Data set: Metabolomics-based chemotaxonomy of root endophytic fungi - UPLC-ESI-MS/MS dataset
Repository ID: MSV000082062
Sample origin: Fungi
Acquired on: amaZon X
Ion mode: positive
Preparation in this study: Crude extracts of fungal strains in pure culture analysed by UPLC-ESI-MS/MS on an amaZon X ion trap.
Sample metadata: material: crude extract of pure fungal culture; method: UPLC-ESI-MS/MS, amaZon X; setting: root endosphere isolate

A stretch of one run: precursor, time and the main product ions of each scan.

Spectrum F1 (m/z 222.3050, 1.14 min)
"mz","relative abundance %"
"203.058","100.00"
"201.897","23.34"
"199.021","39.94"
"176.177","59.91"
"163.897","45.85"
"157.933","68.07"
"151.116","54.15"
"137.053","37.84"
"122.053","41.94"
"109.075","38.35"

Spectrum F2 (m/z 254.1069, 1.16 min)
"mz","relative abundance %"
"226.113","37.55"
"224.084","2.20"
"208.068","100.00"
"192.073","18.52"
"190.038","3.78"
"178.050","4.63"
"174.080","2.19"
"166.086","3.97"
"165.097","11.19"

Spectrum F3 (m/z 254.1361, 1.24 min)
"mz","relative abundance %"
"226.079","43.92"
"208.067","100.00"
"206.118","9.70"
"193.125","3.16"
"192.089","11.67"
"190.101","3.89"
"178.078","6.49"
"166.204","7.34"
"165.102","10.13"
"164.122","3.28"

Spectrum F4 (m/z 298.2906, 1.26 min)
"mz","relative abundance %"
"281.123","9.96"
"280.092","100.00"
"270.140","45.90"
"262.117","23.14"
"254.064","10.14"
"253.174","6.78"
"252.136","93.99"
"236.123","14.75"
"234.130","18.10"
"196.057","41.50"

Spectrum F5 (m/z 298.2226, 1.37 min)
"mz","relative abundance %"
"280.144","71.63"
"278.045","8.44"
"270.151","29.27"
"262.100","22.78"
"254.105","7.68"
"253.062","5.68"
"252.113","100.00"
"236.117","12.55"
"234.118","11.35"
"196.095","37.35"

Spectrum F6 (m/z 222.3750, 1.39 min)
"mz","relative abundance %"
"220.866","28.42"
"202.161","27.12"
"192.079","100.00"
"189.986","37.08"
"185.137","26.90"
"176.897","27.42"
"175.040","31.88"
"164.068","36.55"
"122.116","48.19"
"109.113","19.17"

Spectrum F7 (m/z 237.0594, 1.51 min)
"mz","relative abundance %"
"218.913","4.01"
"218.052","3.70"
"195.006","19.09"
"177.878","3.41"
"177.050","8.46"
"153.038","2.96"
"152.033","28.66"
"149.992","9.15"
"118.053","100.00"
"107.993","3.77"

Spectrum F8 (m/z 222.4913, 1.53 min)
"mz","relative abundance %"
"204.930","32.57"
"203.982","100.00"
"202.829","45.78"
"194.026","57.08"
"185.147","46.73"
"178.041","42.38"
"175.209","30.52"
"164.113","41.09"
"137.027","30.64"
"109.061","51.27"

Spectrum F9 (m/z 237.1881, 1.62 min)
"mz","relative abundance %"
"219.050","2.33"
"207.985","2.59"
"207.012","3.27"
"194.995","19.09"
"177.030","5.71"
"153.038","4.06"
"152.036","25.46"
"150.017","5.53"
"118.053","100.00"

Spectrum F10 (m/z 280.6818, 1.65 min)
"mz","relative abundance %"
"263.096","24.21"
"262.085","100.00"
"255.944","24.69"
"252.074","25.24"
"236.044","67.82"
"234.967","27.61"
"219.114","15.91"
"204.944","20.31"
"197.027","18.76"
"196.091","84.96"

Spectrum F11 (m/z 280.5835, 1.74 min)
"mz","relative abundance %"
"262.112","78.17"
"261.066","13.21"
"255.931","23.61"
"252.067","30.76"
"237.067","12.84"
"236.089","70.51"
"234.932","12.38"
"218.108","18.71"
"196.085","100.00"
"149.043","12.85"

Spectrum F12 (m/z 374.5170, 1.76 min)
"mz","relative abundance %"
"357.142","6.85"
"356.052","6.35"
"355.007","7.04"
"351.852","8.34"
"347.128","6.74"
"345.948","8.03"
"319.013","13.20"
"318.039","100.00"
"275.080","23.72"
"274.074","96.92"

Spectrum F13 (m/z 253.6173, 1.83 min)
"mz","relative abundance %"
"226.105","35.33"
"208.084","100.00"
"206.106","29.64"
"193.061","8.58"
"192.093","66.89"
"179.097","8.68"
"178.066","34.69"
"165.113","14.07"
"164.048","11.87"
"116.092","9.53"

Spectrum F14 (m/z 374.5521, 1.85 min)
"mz","relative abundance %"
"355.150","12.03"
"347.083","4.14"
"346.190","4.18"
"332.084","6.45"
"330.956","5.05"
"329.080","6.07"
"319.007","10.00"
"318.053","100.00"
"275.051","7.57"
"274.060","79.98"

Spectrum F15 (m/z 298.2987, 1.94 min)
"mz","relative abundance %"
"281.129","9.95"
"280.147","78.37"
"270.137","26.78"
"262.053","24.84"
"254.058","8.07"
"253.136","6.32"
"252.122","100.00"
"236.076","14.49"
"234.164","9.94"
"196.070","31.62"

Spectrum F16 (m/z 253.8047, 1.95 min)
"mz","relative abundance %"
"226.088","35.89"
"208.082","100.00"
"206.105","12.19"
"193.069","8.86"
"192.072","20.02"
"190.040","4.69"
"178.027","11.53"
"165.116","12.41"
"164.056","7.61"
"160.040","4.72"

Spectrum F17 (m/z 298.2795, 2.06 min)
"mz","relative abundance %"
"280.099","100.00"
"270.129","29.35"
"262.109","14.27"
"254.079","9.36"
"253.091","7.14"
"252.126","87.89"
"236.089","12.87"
"234.120","6.21"
"226.055","6.68"
"196.088","29.08"

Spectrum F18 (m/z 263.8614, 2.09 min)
"mz","relative abundance %"
"245.225","57.91"
"244.215","25.63"
"234.972","100.00"
"233.979","71.19"
"222.977","25.56"
"217.923","28.76"
"203.872","27.81"
"189.918","21.15"
"175.952","23.56"
"129.951","22.52"

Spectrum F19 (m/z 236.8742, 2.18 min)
"mz","relative abundance %"
"218.100","10.55"
"206.972","8.25"
"200.077","23.96"
"195.037","12.23"
"177.050","13.44"
"172.095","3.64"
"153.027","3.07"
"152.070","31.35"
"149.986","6.68"
"118.053","100.00"

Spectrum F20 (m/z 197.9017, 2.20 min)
"mz","relative abundance %"
"186.897","50.59"
"178.147","65.67"
"167.896","74.80"
"160.053","63.87"
"154.928","46.73"
"152.992","100.00"
"150.990","32.47"
"141.021","46.29"
"136.952","73.10"
"110.928","35.06"

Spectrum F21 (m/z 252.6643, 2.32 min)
"mz","relative abundance %"
"233.086","42.90"
"224.037","24.67"
"210.040","23.36"
"206.042","70.65"
"192.052","100.00"
"186.064","35.35"
"178.088","78.42"
"168.055","54.05"
"163.996","40.06"
"116.123","20.31"

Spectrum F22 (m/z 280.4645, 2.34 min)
"mz","relative abundance %"
"262.070","63.09"
"252.087","32.52"
"237.096","8.39"
"236.114","48.54"
"234.155","12.29"
"219.017","7.39"
"218.065","12.78"
"196.060","100.00"
"194.093","8.51"
"152.047","11.64"

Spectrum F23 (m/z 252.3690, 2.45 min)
"mz","relative abundance %"
"233.102","33.76"
"232.124","86.82"
"210.102","22.79"
"206.063","87.79"
"192.088","100.00"
"186.006","37.11"
"178.044","49.46"
"168.027","75.54"
"166.124","25.42"
"164.065","23.54"

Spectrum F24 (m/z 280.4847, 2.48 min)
"mz","relative abundance %"
"262.084","51.56"
"252.122","20.92"
"237.095","6.89"
"236.072","48.12"
"234.149","8.78"
"219.005","8.05"
"218.114","8.26"
"196.100","100.00"
"194.090","12.42"
"152.019","6.43"

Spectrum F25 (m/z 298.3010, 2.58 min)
"mz","relative abundance %"
"281.095","11.31"
"280.092","100.00"
"270.080","21.96"
"262.076","21.40"
"254.060","12.95"
"252.145","92.63"
"236.105","16.20"
"234.146","14.16"
"226.113","9.13"
"196.039","31.18"

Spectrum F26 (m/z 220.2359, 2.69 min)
"mz","relative abundance %"
"202.069","60.94"
"192.049","100.00"
"191.099","25.51"
"190.053","16.31"
"176.147","14.01"
"175.178","9.80"
"161.110","2.82"
"151.085","10.06"

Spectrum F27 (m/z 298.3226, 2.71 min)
"mz","relative abundance %"
"280.125","100.00"
"270.121","35.64"
"262.083","15.86"
"254.127","11.25"
"252.117","70.85"
"236.071","21.13"
"234.085","9.84"
"226.096","6.49"
"196.059","33.84"
"152.107","6.49"

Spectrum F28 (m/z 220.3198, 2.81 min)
"mz","relative abundance %"
"203.116","11.41"
"193.051","12.32"
"192.076","78.08"
"176.147","11.55"
"174.113","10.09"
"137.136","100.00"

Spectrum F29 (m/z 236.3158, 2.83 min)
"mz","relative abundance %"
"218.071","100.00"
"217.126","2.66"
"208.094","9.94"
"207.027","3.26"
"205.986","3.23"
"190.086","42.07"
"171.991","4.24"
"152.039","11.46"
"136.051","2.80"

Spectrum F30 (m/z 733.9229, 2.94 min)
"mz","relative abundance %"
"635.824","2.76"
"510.566","3.94"
"478.115","2.78"
"460.094","5.49"
"459.046","6.89"
"458.086","12.95"
"443.036","22.13"
"442.068","100.00"
"440.058","5.23"
"424.058","3.78"

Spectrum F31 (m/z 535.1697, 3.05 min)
"mz","relative abundance %"
"518.078","14.72"
"517.054","17.33"
"516.142","22.05"
"498.117","9.74"
"492.057","10.40"
"489.076","11.98"
"474.121","18.81"
"472.140","10.38"
"471.037","16.30"
"279.064","100.00"

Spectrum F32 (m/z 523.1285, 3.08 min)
"mz","relative abundance %"
"506.073","28.20"
"505.099","31.08"
"504.065","30.13"
"462.064","79.54"
"461.049","67.33"
"460.071","100.00"
"459.060","28.25"
"444.078","34.89"
"443.131","34.18"
"382.066","29.42"

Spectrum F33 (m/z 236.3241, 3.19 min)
"mz","relative abundance %"
"226.005","13.31"
"218.056","90.38"
"216.981","30.88"
"216.024","14.47"
"208.117","35.52"
"206.021","13.64"
"200.053","13.39"
"190.067","100.00"
"178.015","17.69"
"152.057","60.30"

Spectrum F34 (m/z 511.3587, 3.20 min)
"mz","relative abundance %"
"493.111","5.94"
"475.114","7.41"
"450.103","7.71"
"449.109","22.83"
"448.110","100.00"
"432.077","10.00"
"431.131","8.32"
"370.037","5.23"
"308.016","9.30"
"300.990","6.38"

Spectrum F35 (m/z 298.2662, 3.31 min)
"mz","relative abundance %"
"281.076","6.66"
"280.086","100.00"
"270.127","16.22"
"262.129","13.11"
"254.111","6.41"
"252.118","42.48"
"236.095","13.89"
"234.121","6.74"
"226.057","9.57"
"196.075","32.69"

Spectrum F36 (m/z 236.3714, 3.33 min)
"mz","relative abundance %"
"226.960","16.20"
"222.959","9.20"
"218.079","43.99"
"206.973","16.69"
"191.243","13.13"
"190.054","20.34"
"177.079","9.00"
"154.867","16.28"
"152.058","100.00"
"118.105","20.39"

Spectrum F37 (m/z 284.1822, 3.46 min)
"mz","relative abundance %"
"267.036","11.91"
"266.110","100.00"
"265.206","34.23"
"264.107","10.80"
"248.086","24.76"
"247.203","26.51"
"226.009","18.23"
"212.087","9.74"
"182.118","14.18"
"149.113","9.60"

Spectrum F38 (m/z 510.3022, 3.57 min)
"mz","relative abundance %"
"493.107","4.29"
"475.123","9.62"
"466.115","4.17"
"457.123","6.20"
"449.087","27.64"
"448.115","100.00"
"446.243","7.21"
"387.165","5.41"
"386.109","11.76"
"301.044","6.70"

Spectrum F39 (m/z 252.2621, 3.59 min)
"mz","relative abundance %"
"234.089","100.00"
"232.088","6.73"
"224.091","6.66"
"222.073","6.86"
"210.125","6.73"
"206.071","17.85"
"196.090","49.22"
"192.078","21.73"
"178.119","7.90"
"164.064","4.85"

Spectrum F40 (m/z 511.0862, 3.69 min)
"mz","relative abundance %"
"493.101","6.73"
"492.070","7.96"
"475.102","15.53"
"466.089","9.81"
"457.107","13.78"
"450.080","12.52"
"449.075","39.06"
"448.112","100.00"
"386.139","8.79"
"258.990","6.65"

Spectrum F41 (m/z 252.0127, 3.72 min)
"mz","relative abundance %"
"234.046","100.00"
"233.089","31.37"
"232.132","35.33"
"209.039","10.56"
"206.062","82.13"
"196.066","23.68"
"192.064","98.34"
"178.081","47.34"
"168.050","13.57"
"116.030","9.11"

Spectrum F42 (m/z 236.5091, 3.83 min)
"mz","relative abundance %"
"219.133","15.91"
"218.156","34.16"
"207.945","13.10"
"207.007","45.70"
"191.075","100.00"
"190.022","25.71"
"179.178","14.16"
"175.121","10.31"
"152.057","44.07"
"117.976","39.84"

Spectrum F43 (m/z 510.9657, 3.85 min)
"mz","relative abundance %"
"493.015","29.44"
"492.073","54.25"
"490.960","28.30"
"466.038","28.32"
"465.097","31.71"
"449.090","48.12"
"448.095","100.00"
"447.069","87.45"
"269.131","33.42"
"265.156","31.84"

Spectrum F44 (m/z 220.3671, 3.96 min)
"mz","relative abundance %"
"200.116","10.31"
"193.134","18.44"
"192.074","100.00"
"191.101","57.03"
"190.022","14.12"
"176.962","18.76"
"151.143","14.49"
"137.084","11.76"
"107.116","18.18"
"102.991","23.38"

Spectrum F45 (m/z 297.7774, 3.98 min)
"mz","relative abundance %"
"280.111","100.00"
"279.222","13.89"
"278.078","91.26"
"270.091","16.36"
"264.131","10.82"
"262.154","11.22"
"254.077","27.29"
"252.151","75.88"
"236.138","18.40"
"196.023","29.79"

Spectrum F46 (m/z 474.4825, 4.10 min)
"mz","relative abundance %"
"459.039","10.89"
"458.140","15.66"
"456.065","36.65"
"446.048","43.92"
"445.020","33.72"
"434.084","12.32"
"433.008","19.59"
"432.036","80.32"
"431.053","100.00"
"430.135","15.98"

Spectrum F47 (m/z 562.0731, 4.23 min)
"mz","relative abundance %"
"545.037","62.26"
"544.094","63.33"
"543.117","100.00"
"526.037","29.00"
"525.139","43.24"
"518.122","39.60"
"500.082","34.72"
"499.103","67.33"
"498.100","26.10"
"474.107","55.42"

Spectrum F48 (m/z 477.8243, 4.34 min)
"mz","relative abundance %"
"461.149","29.61"
"460.107","65.19"
"459.070","41.38"
"458.108","100.00"
"442.143","14.05"
"433.134","15.58"
"417.159","16.38"
"416.111","32.25"
"415.146","13.68"
"414.101","22.02"

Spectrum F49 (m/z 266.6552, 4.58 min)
"mz","relative abundance %"
"249.088","21.07"
"248.086","100.00"
"247.022","8.00"
"238.125","21.06"
"222.048","9.74"
"220.112","9.08"
"219.159","6.12"
"182.061","9.69"
"164.074","32.20"
"129.126","6.63"

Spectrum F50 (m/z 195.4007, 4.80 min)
"mz","relative abundance %"
"177.091","33.84"
"167.106","11.00"
"159.094","55.66"
"151.103","29.08"
"139.079","12.74"
"135.070","9.92"
"123.107","16.74"
"121.096","15.75"
"111.099","18.19"
"109.147","100.00"

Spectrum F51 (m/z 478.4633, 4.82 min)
"mz","relative abundance %"
"462.118","12.60"
"461.113","32.84"
"460.126","100.00"
"459.197","5.21"
"444.076","3.67"
"443.144","13.24"
"442.135","48.17"
"436.125","3.12"
"435.115","4.48"
"418.134","6.32"

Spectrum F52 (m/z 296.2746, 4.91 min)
"mz","relative abundance %"
"278.034","10.11"
"254.059","100.00"
"253.087","6.48"
"252.188","8.40"
"250.112","8.47"
"236.098","43.14"
"235.124","7.82"
"212.089","20.85"
"198.103","34.06"
"180.031","7.21"

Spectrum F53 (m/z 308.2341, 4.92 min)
"mz","relative abundance %"
"291.190","3.93"
"290.136","36.82"
"288.080","7.68"
"281.166","3.77"
"280.989","8.13"
"280.109","100.00"
"238.138","14.51"
"210.120","15.38"
"209.113","63.38"
"153.036","15.98"

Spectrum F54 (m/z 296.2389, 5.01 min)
"mz","relative abundance %"
"279.068","10.15"
"278.094","43.12"
"254.079","100.00"
"252.053","8.76"
"250.136","8.67"
"248.009","18.66"
"236.080","40.70"
"212.041","14.78"
"198.101","28.91"
"178.071","15.58"

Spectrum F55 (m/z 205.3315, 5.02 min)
"mz","relative abundance %"
"187.092","24.40"
"177.152","64.26"
"175.102","37.11"
"163.083","55.52"
"161.163","19.96"
"159.116","64.94"
"151.097","100.00"
"149.103","20.37"
"121.057","79.64"
"119.091","15.01"

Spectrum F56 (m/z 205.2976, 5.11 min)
"mz","relative abundance %"
"187.020","23.35"
"177.185","77.39"
"163.192","16.11"
"162.971","18.36"
"161.084","25.37"
"159.082","100.00"
"151.153","55.91"
"144.907","13.70"
"135.089","16.86"
"121.110","62.45"

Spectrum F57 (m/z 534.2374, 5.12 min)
"mz","relative abundance %"
"517.113","3.84"
"491.098","3.49"
"490.100","6.14"
"489.961","12.42"
"472.226","3.04"
"429.091","23.65"
"428.058","100.00"
"392.106","4.50"
"291.117","5.95"
"267.225","3.18"

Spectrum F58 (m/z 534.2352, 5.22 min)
"mz","relative abundance %"
"517.220","3.55"
"516.143","7.09"
"515.061","3.21"
"490.066","21.04"
"472.984","3.88"
"472.072","6.37"
"446.117","2.87"
"429.103","25.37"
"428.094","100.00"
"427.113","2.91"

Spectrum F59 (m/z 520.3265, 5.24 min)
"mz","relative abundance %"
"503.157","13.11"
"502.142","10.13"
"501.140","10.82"
"477.065","15.08"
"476.085","71.14"
"474.124","10.50"
"459.121","34.69"
"458.112","100.00"
"457.178","12.00"
"297.980","18.24"

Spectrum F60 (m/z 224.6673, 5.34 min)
"mz","relative abundance %"
"207.122","4.21"
"206.082","8.58"
"205.083","100.00"
"195.066","3.26"
"179.126","3.62"
"177.139","2.84"
"167.045","8.39"
"159.080","3.24"
"147.061","2.82"
"121.061","7.02"

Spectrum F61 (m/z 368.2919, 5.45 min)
"mz","relative abundance %"
"351.147","20.40"
"350.148","100.00"
"332.200","24.50"
"314.143","32.59"
"278.162","14.44"
"266.097","26.98"
"248.097","39.18"
"230.101","49.88"
"200.081","48.12"
"188.075","13.87"

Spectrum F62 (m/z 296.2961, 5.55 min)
"mz","relative abundance %"
"279.111","7.75"
"278.092","100.00"
"266.168","11.44"
"260.101","3.82"
"254.104","4.97"
"250.094","4.19"
"234.135","3.57"
"230.077","3.18"
"212.063","10.99"
"194.064","5.21"

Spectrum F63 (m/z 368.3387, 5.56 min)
"mz","relative abundance %"
"351.139","15.25"
"350.155","100.00"
"332.123","11.18"
"314.133","5.79"
"278.176","20.14"
"266.062","7.60"
"248.101","19.62"
"230.091","21.88"
"200.096","29.17"
"188.146","9.35"

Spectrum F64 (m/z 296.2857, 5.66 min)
"mz","relative abundance %"
"279.060","8.12"
"278.099","100.00"
"276.096","5.25"
"266.131","12.77"
"254.102","19.27"
"250.109","6.59"
"248.060","6.16"
"212.059","12.47"
"198.094","4.75"
"194.040","5.56"

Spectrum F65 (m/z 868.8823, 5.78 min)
"mz","relative abundance %"
"724.353","9.19"
"723.382","46.66"
"722.387","91.65"
"708.394","7.76"
"707.382","36.84"
"706.408","100.00"
"560.334","5.59"
"399.309","14.70"
"398.307","71.44"
"380.285","4.17"

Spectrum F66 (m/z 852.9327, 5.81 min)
"mz","relative abundance %"
"708.379","9.88"
"707.381","47.24"
"706.423","100.00"
"560.305","2.66"
"399.329","9.06"
"398.331","25.93"
"380.397","2.25"

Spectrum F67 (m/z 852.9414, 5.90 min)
"mz","relative abundance %"
"708.346","8.99"
"707.373","37.35"
"706.397","100.00"
"560.333","2.71"
"399.275","5.01"
"398.297","16.31"
"380.283","3.40"

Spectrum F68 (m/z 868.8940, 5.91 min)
"mz","relative abundance %"
"724.393","10.05"
"723.404","54.44"
"722.406","100.00"
"708.473","6.16"
"707.395","43.75"
"706.416","99.32"
"560.353","8.01"
"399.285","5.47"
"398.329","24.43"
"380.335","6.78"

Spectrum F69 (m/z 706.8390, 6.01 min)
"mz","relative abundance %"
"653.054","2.33"
"643.930","2.51"
"562.236","8.56"
"561.305","44.87"
"560.343","100.00"
"399.316","13.83"
"398.349","68.46"
"381.325","2.67"
"380.335","9.92"
"366.314","4.32"

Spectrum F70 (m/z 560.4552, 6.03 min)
"mz","relative abundance %"
"543.192","18.35"
"542.154","15.66"
"541.182","22.96"
"532.169","29.00"
"531.133","100.00"
"529.115","21.52"
"514.141","17.96"
"513.126","11.51"
"398.303","36.79"
"353.111","16.97"

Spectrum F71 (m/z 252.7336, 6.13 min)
"mz","relative abundance %"
"234.080","46.39"
"233.098","100.00"
"221.098","42.77"
"209.083","77.39"
"205.111","43.82"
"203.071","92.09"
"192.062","44.73"
"168.095","41.60"
"167.076","67.19"
"139.077","65.09"

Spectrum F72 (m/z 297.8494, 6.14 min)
"mz","relative abundance %"
"280.141","83.84"
"279.131","11.95"
"278.101","71.68"
"270.135","5.55"
"254.097","24.01"
"252.109","53.37"
"234.178","4.46"
"224.074","10.08"
"212.053","9.17"
"210.094","100.00"

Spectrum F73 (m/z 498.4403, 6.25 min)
"mz","relative abundance %"
"483.104","13.65"
"482.112","8.23"
"481.167","15.76"
"480.108","27.71"
"471.107","8.86"
"470.099","49.24"
"469.073","100.00"
"456.139","19.13"
"452.110","11.71"
"294.000","13.32"

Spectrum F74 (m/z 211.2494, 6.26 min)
"mz","relative abundance %"
"193.114","100.00"
"181.155","15.75"
"175.142","14.69"
"165.175","13.81"
"151.118","13.73"
"139.124","22.78"
"137.139","14.54"
"125.138","17.59"
"121.125","12.82"
"109.148","86.43"

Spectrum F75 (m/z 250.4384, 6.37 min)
"mz","relative abundance %"
"233.143","4.41"
"232.144","100.00"
"222.093","5.18"
"208.105","67.58"
"194.134","4.77"
"176.106","17.13"
"166.106","24.84"
"150.119","5.02"
"148.135","5.91"
"129.101","19.10"

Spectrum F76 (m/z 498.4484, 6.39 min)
"mz","relative abundance %"
"482.089","37.99"
"481.104","53.22"
"480.137","93.90"
"479.129","84.38"
"471.129","24.19"
"470.140","55.08"
"469.083","100.00"
"453.160","31.13"
"379.118","28.39"
"377.066","23.72"

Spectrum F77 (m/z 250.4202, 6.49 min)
"mz","relative abundance %"
"232.145","100.00"
"231.144","32.62"
"230.118","48.90"
"209.077","40.92"
"208.075","84.57"
"207.045","10.09"
"205.049","48.17"
"176.049","39.01"
"166.105","15.58"
"129.053","17.24"

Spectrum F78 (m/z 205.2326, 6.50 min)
"mz","relative abundance %"
"187.068","11.08"
"177.052","68.95"
"175.150","18.07"
"163.051","100.00"
"159.085","79.98"
"151.107","89.40"
"149.055","10.39"
"131.126","13.32"
"121.053","86.82"
"119.097","12.59"

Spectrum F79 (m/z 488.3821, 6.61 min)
"mz","relative abundance %"
"472.205","41.28"
"471.177","57.03"
"470.167","100.00"
"469.207","92.53"
"468.240","44.63"
"459.065","39.77"
"443.106","22.92"
"442.154","50.15"
"433.069","21.18"
"414.161","26.29"

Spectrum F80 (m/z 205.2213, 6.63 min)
"mz","relative abundance %"
"187.051","30.81"
"185.991","16.32"
"177.149","100.00"
"176.022","21.23"
"175.077","63.67"
"163.137","71.48"
"159.108","74.71"
"151.118","98.14"
"135.104","42.92"
"121.093","50.15"

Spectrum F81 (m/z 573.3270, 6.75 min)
"mz","relative abundance %"
"557.159","16.65"
"556.220","23.23"
"555.191","52.29"
"528.016","16.53"
"459.088","13.09"
"388.188","17.69"
"288.083","11.75"
"287.113","100.00"
"260.120","22.08"
"259.146","87.70"

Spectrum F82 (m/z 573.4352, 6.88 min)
"mz","relative abundance %"
"557.197","38.72"
"556.185","100.00"
"555.166","82.32"
"554.169","86.52"
"541.185","38.09"
"528.146","98.68"
"527.075","46.73"
"526.049","45.78"
"499.121","62.50"
"259.110","42.38"

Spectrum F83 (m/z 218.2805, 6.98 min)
"mz","relative abundance %"
"190.037","100.00"
"176.147","37.45"

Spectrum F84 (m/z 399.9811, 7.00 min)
"mz","relative abundance %"
"383.060","36.04"
"382.210","41.02"
"381.247","56.74"
"380.148","33.30"
"340.181","36.28"
"255.215","100.00"
"173.153","42.87"
"147.106","49.95"
"145.130","61.18"
"126.158","37.43"

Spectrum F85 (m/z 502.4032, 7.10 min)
"mz","relative abundance %"
"485.073","8.27"
"474.135","28.71"
"473.126","100.00"
"340.200","9.93"
"296.042","14.25"
"295.023","80.42"
"257.825","7.87"
"251.032","6.99"
"238.950","42.33"
"210.979","27.22"

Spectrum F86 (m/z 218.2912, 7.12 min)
"mz","relative abundance %"
"200.927","12.05"
"199.990","12.46"
"198.897","23.73"
"198.031","14.44"
"190.113","100.00"
"189.147","26.10"
"163.107","75.34"
"105.084","9.23"

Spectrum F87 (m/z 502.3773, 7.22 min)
"mz","relative abundance %"
"486.225","47.68"
"485.163","21.78"
"484.212","38.62"
"483.089","20.13"
"474.094","37.40"
"473.105","100.00"
"472.169","18.40"
"295.009","90.67"
"238.956","49.15"
"210.957","27.95"

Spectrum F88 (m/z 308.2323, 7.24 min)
"mz","relative abundance %"
"289.131","5.29"
"288.168","17.82"
"280.095","27.22"
"264.106","4.46"
"222.128","13.88"
"206.143","2.80"
"205.127","12.94"
"204.112","100.00"
"186.071","2.81"
"162.081","3.15"

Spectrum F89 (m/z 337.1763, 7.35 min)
"mz","relative abundance %"
"326.243","24.98"
"322.019","32.74"
"318.095","97.56"
"317.249","100.00"
"314.019","38.09"
"309.015","36.11"
"304.138","30.10"
"291.146","28.03"
"248.973","27.86"
"235.173","30.96"

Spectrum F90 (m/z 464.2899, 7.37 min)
"mz","relative abundance %"
"447.250","42.60"
"446.262","100.00"
"445.226","35.50"
"444.178","58.50"
"438.145","31.42"
"420.147","36.38"
"419.136","41.31"
"418.199","18.93"
"266.176","18.63"
"252.132","92.72"

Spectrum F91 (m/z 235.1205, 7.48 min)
"mz","relative abundance %"
"216.065","9.86"
"207.050","17.36"
"206.131","9.31"
"205.091","39.67"
"197.078","10.78"
"191.123","6.81"
"179.107","100.00"
"153.105","25.39"
"149.033","25.98"
"121.065","11.05"

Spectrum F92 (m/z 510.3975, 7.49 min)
"mz","relative abundance %"
"492.153","13.17"
"483.173","22.08"
"482.166","100.00"
"481.179","41.80"
"469.157","12.22"
"468.204","51.90"
"454.136","28.30"
"276.101","24.96"
"235.150","12.49"
"234.086","55.57"

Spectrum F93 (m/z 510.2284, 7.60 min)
"mz","relative abundance %"
"492.169","39.60"
"491.177","30.22"
"490.164","27.10"
"483.237","26.98"
"482.176","100.00"
"481.155","43.51"
"468.227","65.77"
"454.174","20.25"
"276.094","34.50"
"234.101","66.70"

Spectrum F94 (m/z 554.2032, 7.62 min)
"mz","relative abundance %"
"538.087","13.21"
"537.154","50.93"
"536.171","28.22"
"535.191","22.58"
"534.205","31.40"
"509.245","11.96"
"455.197","38.65"
"454.150","100.00"
"423.144","16.20"
"421.163","12.06"

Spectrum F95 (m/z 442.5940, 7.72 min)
"mz","relative abundance %"
"426.225","76.66"
"425.246","100.00"
"424.205","78.66"
"423.213","93.07"
"415.101","20.61"
"407.233","55.71"
"406.230","25.42"
"405.284","35.67"
"358.147","50.49"
"313.133","31.62"

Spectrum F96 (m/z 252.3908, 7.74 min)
"mz","relative abundance %"
"234.165","4.39"
"206.117","4.52"
"196.093","66.26"
"192.080","4.89"
"178.061","4.52"
"168.154","51.95"
"166.124","33.23"
"150.132","47.83"
"129.129","100.00"
"112.148","8.34"

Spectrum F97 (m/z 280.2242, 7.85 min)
"mz","relative abundance %"
"262.120","38.96"
"252.136","21.85"
"237.070","6.27"
"236.091","32.18"
"234.102","6.43"
"218.068","12.63"
"197.031","6.90"
"196.076","100.00"
"194.091","8.57"
"192.136","4.15"

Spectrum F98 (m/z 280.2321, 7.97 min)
"mz","relative abundance %"
"262.126","100.00"
"261.008","39.28"
"260.136","19.36"
"252.132","25.66"
"238.102","16.38"
"236.067","62.94"
"233.290","16.03"
"196.048","94.63"
"151.991","19.89"
"135.078","16.89"

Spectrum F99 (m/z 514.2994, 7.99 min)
"mz","relative abundance %"
"497.160","4.47"
"496.207","9.27"
"495.190","3.56"
"486.227","10.75"
"485.222","42.65"
"470.194","3.59"
"291.085","12.65"
"290.082","100.00"
"275.085","2.42"
"262.109","19.29"

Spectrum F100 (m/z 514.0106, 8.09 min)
"mz","relative abundance %"
"497.224","5.12"
"496.205","10.01"
"494.181","8.72"
"486.196","9.53"
"485.213","32.59"
"468.280","5.72"
"422.160","5.23"
"291.124","20.68"
"290.136","100.00"
"262.145","21.20"
